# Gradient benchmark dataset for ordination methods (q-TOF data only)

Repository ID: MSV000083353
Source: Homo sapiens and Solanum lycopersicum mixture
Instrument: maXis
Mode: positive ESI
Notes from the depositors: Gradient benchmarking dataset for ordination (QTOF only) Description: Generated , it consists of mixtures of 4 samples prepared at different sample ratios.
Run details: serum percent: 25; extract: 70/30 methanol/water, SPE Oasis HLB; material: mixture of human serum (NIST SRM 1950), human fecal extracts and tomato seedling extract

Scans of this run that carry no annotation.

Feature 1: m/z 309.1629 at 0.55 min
strong (>30%): 181.049 225.075 231.065 275.092
medium (5-30%): 129.025 151.038 169.051 173.052 181.082 182.055 220.036 226.078 232.069 242.058 260.068 263.072 274.047 276.095

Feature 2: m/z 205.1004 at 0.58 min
strong (>30%): 118.064 143.074 144.080 146.059
medium (5-30%): 91.053 115.052 116.056 117.057 130.066 132.080 140.046 142.064 147.060 159.089 160.074 170.061 178.050 188.073

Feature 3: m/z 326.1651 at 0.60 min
strong (>30%): 148.060 220.120
medium (5-30%): 107.049 202.109 221.123 222.140
weak (<5%): 102.090 110.065 122.064 130.063 133.105 136.057 145.049 162.084 203.062 204.126 263.916 265.088

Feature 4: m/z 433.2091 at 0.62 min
strong (>30%): 121.062 122.040 123.038 129.101 138.071 144.079 155.087 191.059 213.073 255.060 270.078 297.111 301.074 314.135 329.085 354.118 356.198 361.146

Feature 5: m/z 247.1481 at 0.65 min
strong (>30%): 118.064 144.079 146.059 188.069
medium (5-30%): 117.070 142.064 143.072 145.088 147.063 170.059
weak (<5%): 91.053 115.022 115.054 119.070 120.076 144.026 156.079 160.072

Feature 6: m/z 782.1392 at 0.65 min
strong (>30%): 144.080
medium (5-30%): 145.083 161.108 622.029
weak (<5%): 117.068 143.070 540.007 623.032

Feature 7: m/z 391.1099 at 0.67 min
strong (>30%): 153.019 223.060
medium (5-30%): 123.042 127.040 149.020 150.022 155.031 167.070 179.033 179.064 191.068 193.054 224.065 247.062 275.051 287.057 303.052 373.973

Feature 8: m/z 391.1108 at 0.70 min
strong (>30%): 153.020 223.060
medium (5-30%): 139.039 149.024 151.073 154.023 165.054 179.033 191.069 209.046 219.063 224.062 247.055 247.936 275.055 287.053 303.051
weak (<5%): 205.054

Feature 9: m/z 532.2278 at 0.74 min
strong (>30%): 473.144 474.152
medium (5-30%): 225.077 265.086 275.094 297.117 325.102 532.230
weak (<5%): 143.037 155.061 231.069 276.092 293.068 326.107 341.094 342.114 401.106 475.156

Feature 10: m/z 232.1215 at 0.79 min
strong (>30%): 143.073 158.095 168.081
medium (5-30%): 115.053 118.064 130.063 144.079 146.057 154.066 156.080 157.090 159.096 167.073 169.087 170.061 172.079 214.089
weak (<5%): 196.080

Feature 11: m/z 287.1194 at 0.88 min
strong (>30%): 105.032 168.104 243.086
medium (5-30%): 122.094 130.069 132.086 135.067 140.072 150.091 157.060 172.087 173.109 198.064 199.027 216.077 216.104 218.097 244.100

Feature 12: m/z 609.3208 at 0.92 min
strong (>30%): 207.049 268.209 327.340 503.247 592.385

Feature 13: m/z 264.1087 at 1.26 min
strong (>30%): 115.056 131.053 144.048 170.061 209.990 236.108 238.929
medium (5-30%): 203.155 218.087 246.084

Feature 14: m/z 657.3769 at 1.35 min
strong (>30%): 109.063 602.044 654.359

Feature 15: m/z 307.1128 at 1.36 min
strong (>30%): 261.103
medium (5-30%): 167.057 262.108
weak (<5%): 118.067 131.065 142.064 143.067 146.065 162.092 168.061 170.058 188.073 233.101

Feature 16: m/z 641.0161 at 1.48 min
strong (>30%): 602.023
medium (5-30%): 518.005 519.004 540.006 562.004 582.024 597.960 601.930 603.023
weak (<5%): 213.121 310.935 375.973 381.128 541.021

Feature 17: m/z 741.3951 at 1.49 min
strong (>30%): 741.387
medium (5-30%): 147.809 162.973
weak (<5%): 166.069 391.119 539.991

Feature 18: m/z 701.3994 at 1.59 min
strong (>30%): 701.393
medium (5-30%): 644.013
weak (<5%): 150.053 181.047 346.254 558.160 622.024 643.891

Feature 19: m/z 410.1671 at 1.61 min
strong (>30%): 272.091 273.101 285.099 339.217 374.138 392.149 393.151
medium (5-30%): 150.053 254.081 260.089 284.090 286.101 302.097 331.210 340.228 357.258 375.147 392.105

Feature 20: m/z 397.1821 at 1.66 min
strong (>30%): 190.084 351.169
medium (5-30%): 115.958 117.069 118.064 133.969 144.078 146.095 151.980 164.071 182.051 191.091 221.107 337.205 339.218 352.170 393.971 397.178

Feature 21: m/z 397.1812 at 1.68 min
strong (>30%): 190.086 351.170
medium (5-30%): 117.068 118.064 131.071 144.080 146.096 164.070 191.088 352.172
weak (<5%): 91.054 115.954 130.065 132.079 133.967 162.089 221.109 353.180

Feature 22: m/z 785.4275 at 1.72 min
strong (>30%): 191.069 599.634

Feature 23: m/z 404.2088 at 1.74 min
strong (>30%): 192.067 193.074 261.108 339.226
medium (5-30%): 160.061 179.000 199.053 233.068 247.937 303.145 337.202 338.117 339.121 340.214 393.174

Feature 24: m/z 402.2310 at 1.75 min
strong (>30%): 115.960 133.968 151.981 247.929 261.104 339.217
medium (5-30%): 116.962 131.974 149.985 150.011 269.937 271.935 290.931 321.117 355.953 373.962 393.208 393.972

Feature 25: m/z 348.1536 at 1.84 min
strong (>30%): 136.061
medium (5-30%): 107.046 108.051 137.061 148.064 242.101
weak (<5%): 243.103 243.941 293.089 305.242 332.122

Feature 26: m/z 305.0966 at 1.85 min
strong (>30%): 259.087
medium (5-30%): 180.100 231.096 260.086 277.095

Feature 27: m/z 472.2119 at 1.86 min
strong (>30%): 178.097 196.107
medium (5-30%): 110.072 197.112 337.197 472.211
weak (<5%): 107.045 109.077 166.097 179.097 184.114 189.049 271.039 346.834 457.200

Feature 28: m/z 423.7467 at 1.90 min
strong (>30%): 111.045 133.064 166.133 169.030 189.038 204.097 242.159 270.052 277.096 305.162 331.173 345.189 349.155 349.183 419.235

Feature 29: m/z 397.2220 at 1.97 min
strong (>30%): 272.128
medium (5-30%): 115.957 133.968 150.093 212.107 213.118 273.131
weak (<5%): 133.085 151.978 202.106 247.926 257.106 331.950 334.943 337.208 339.225 355.845 355.949

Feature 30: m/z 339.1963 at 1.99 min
strong (>30%): 136.074 164.070
medium (5-30%): 137.076 165.071 182.081
weak (<5%): 124.076 126.073 126.090 148.071 289.162 337.102

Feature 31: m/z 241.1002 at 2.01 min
strong (>30%): 154.062 181.075 199.086
medium (5-30%): 182.080 200.092 227.079
weak (<5%): 155.066 179.059 180.067 194.947 209.068

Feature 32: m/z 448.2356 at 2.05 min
strong (>30%): 99.044 148.051 229.045 287.061 341.233 347.168 359.244 375.233 383.159 391.198 428.317 430.224 435.218
medium (5-30%): 254.099 327.057 339.219 393.202

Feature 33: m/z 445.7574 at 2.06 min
strong (>30%): 168.104 301.155 302.158 303.140 393.199
medium (5-30%): 110.062 154.087 208.109 229.127 251.076 277.093 283.138 287.143 305.152 319.144 321.123 349.180 437.247

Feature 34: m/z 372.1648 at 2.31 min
strong (>30%): 148.050 176.082
medium (5-30%): 148.086 149.053 177.084
weak (<5%): 121.040 134.075 138.986 177.139 237.113 239.115 247.934 269.938 271.930 311.949 329.963 331.954 355.967

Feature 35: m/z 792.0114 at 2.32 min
strong (>30%): 110.070 263.139
medium (5-30%): 156.078 209.106 213.083 264.144 283.140 310.142 311.135 350.147 382.182 421.184 464.209 465.212 474.207 577.271 655.292 729.933

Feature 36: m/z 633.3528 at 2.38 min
strong (>30%): 111.044 133.088 155.073 177.111 217.107 257.140 261.130 305.158 343.162 344.170 437.241 469.253 630.828 631.317
medium (5-30%): 130.064 199.092 512.239 573.168

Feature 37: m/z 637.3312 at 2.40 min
strong (>30%): 343.165 344.173
medium (5-30%): 345.176 469.256 512.236 637.322
weak (<5%): 271.145 329.149 346.176 468.249 469.208 470.260 513.242 602.034 633.837 634.351

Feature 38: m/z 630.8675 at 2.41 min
strong (>30%): 133.064 133.083 137.060 162.092 177.111 199.093 261.127 277.068 297.107 305.157 349.189 350.177 393.205 437.238 438.238 481.266 525.287 565.280

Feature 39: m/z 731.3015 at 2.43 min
strong (>30%): 188.069 294.115 311.137 400.151
medium (5-30%): 107.049 130.066 159.089 170.792 189.076 205.095 213.100 294.049 295.119 296.116 312.140 401.162 417.182 418.188

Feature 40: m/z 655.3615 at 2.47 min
strong (>30%): 89.060 110.069 111.043 133.082 155.068 175.098 261.126 305.155 393.207 411.104 437.234 481.259 525.291 622.040 652.340 652.850 653.291 653.345

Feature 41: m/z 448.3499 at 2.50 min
strong (>30%): 273.222
medium (5-30%): 147.077 147.118 161.131 165.090 255.211 256.217 274.224 401.301 412.325 413.300 430.327
weak (<5%): 107.085 148.120 161.096 162.137 275.229 402.311

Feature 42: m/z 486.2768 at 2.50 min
strong (>30%): 361.189
medium (5-30%): 149.132 192.109 196.109 343.171 362.189
weak (<5%): 133.064 141.002 187.133 189.038 269.134 276.161 328.165 364.134 443.107

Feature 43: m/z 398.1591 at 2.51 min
strong (>30%): 221.108 253.082 279.095
medium (5-30%): 133.969 172.098 210.036 222.110 247.125 254.082 280.098
weak (<5%): 115.957 146.081 151.981 190.088 211.044 247.929 339.222 373.965

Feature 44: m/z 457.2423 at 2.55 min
strong (>30%): 229.050
medium (5-30%): 157.063 185.061 230.055
weak (<5%): 119.084 163.032 181.045 182.115 186.062 187.146 189.046 207.058 254.076 277.107 317.070 355.194 377.110 442.196

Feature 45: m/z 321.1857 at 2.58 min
strong (>30%): 108.080 136.075 150.091 168.101 178.086
medium (5-30%): 109.082 126.091 137.079 151.096 179.090 196.096 233.163 261.161 275.174
weak (<5%): 108.051 132.080 134.095 206.114

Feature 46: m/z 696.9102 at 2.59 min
strong (>30%): 133.083 177.115 217.102 305.155 393.108 393.206 437.236 481.264 525.293
medium (5-30%): 87.043 173.074 199.101 246.124 283.167 349.177 394.209 526.301 622.034

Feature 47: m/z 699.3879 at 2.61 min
strong (>30%): 699.381
medium (5-30%): 133.086 177.111 217.103 261.124 287.153 305.161 349.176 375.207 393.209 395.205 437.236 481.264 525.291 696.353 696.384 696.873 697.369

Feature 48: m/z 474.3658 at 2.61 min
strong (>30%): 474.360
medium (5-30%): 89.060 128.068 140.105 156.099 166.086 207.052 237.057 272.151 299.230 336.061 345.185 346.187 399.117 437.231 471.263
weak (<5%): 187.119 345.155

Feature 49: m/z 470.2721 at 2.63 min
strong (>30%): 345.182 470.265
medium (5-30%): 166.086 344.176 346.186
weak (<5%): 126.086 178.087 180.101 189.044 202.090 261.096 273.168 277.102 303.168 345.103 347.183 365.155 367.152

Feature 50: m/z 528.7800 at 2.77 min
strong (>30%): 95.047 144.083 153.128 161.132 255.210 416.355 437.235 479.145 519.768 527.226
medium (5-30%): 121.097 133.105 163.061 187.108 230.109 256.210 457.214 513.222

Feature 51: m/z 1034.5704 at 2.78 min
strong (>30%): 255.217 273.218 294.111 398.347 416.357 417.359 578.406
medium (5-30%): 115.034 127.038 141.058 435.272 584.974 737.122 780.154 1016.527

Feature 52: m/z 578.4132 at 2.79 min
strong (>30%): 161.131 255.210 560.393
medium (5-30%): 114.089 121.101 126.129 133.099 147.114 159.116 173.131 256.215 273.221 340.222 398.341 435.275 561.397 562.401
weak (<5%): 115.095

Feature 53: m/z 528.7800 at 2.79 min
strong (>30%): 111.044 161.132 203.078 255.210 393.211 416.364 437.237 479.141 481.264
medium (5-30%): 97.023 145.051 147.115 152.063 214.081 256.219 261.128 417.352 527.247

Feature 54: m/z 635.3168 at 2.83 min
strong (>30%): 343.129 510.226 511.232
medium (5-30%): 255.211 512.226
weak (<5%): 163.070 168.099 171.112 185.161 247.043 285.121 337.196 344.134 345.137 492.216 508.218 509.236 619.274

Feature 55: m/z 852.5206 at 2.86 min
strong (>30%): 852.508
weak (<5%): 852.304

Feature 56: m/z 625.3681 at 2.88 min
strong (>30%): 622.029 623.031
medium (5-30%): 468.249 477.990 540.005 558.015
weak (<5%): 331.954 344.173 393.971 413.977 415.972 455.987 469.253 475.994 541.011 559.019 593.333 594.338

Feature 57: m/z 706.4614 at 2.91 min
strong (>30%): 118.089 161.060 180.101 602.036 644.009
medium (5-30%): 187.053

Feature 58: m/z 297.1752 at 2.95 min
strong (>30%): 211.121 212.127 225.138 285.160
medium (5-30%): 110.061 124.077 136.074 164.068 166.087 178.085 180.102 226.142 227.155 269.129 270.134 271.142 283.141 286.163

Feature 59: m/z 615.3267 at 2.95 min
strong (>30%): 202.082 492.246
medium (5-30%): 148.072 190.082 281.159 315.167 323.173 327.168 345.181 365.145 366.152 367.164 448.255 470.266 490.236 491.237 493.248 595.347

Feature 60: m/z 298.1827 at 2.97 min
strong (>30%): 166.085 178.086 213.137 225.138 272.151 285.160
medium (5-30%): 124.074 126.090 152.071 180.102 198.116 211.122 212.131 226.145 227.153 270.137 271.144 286.164
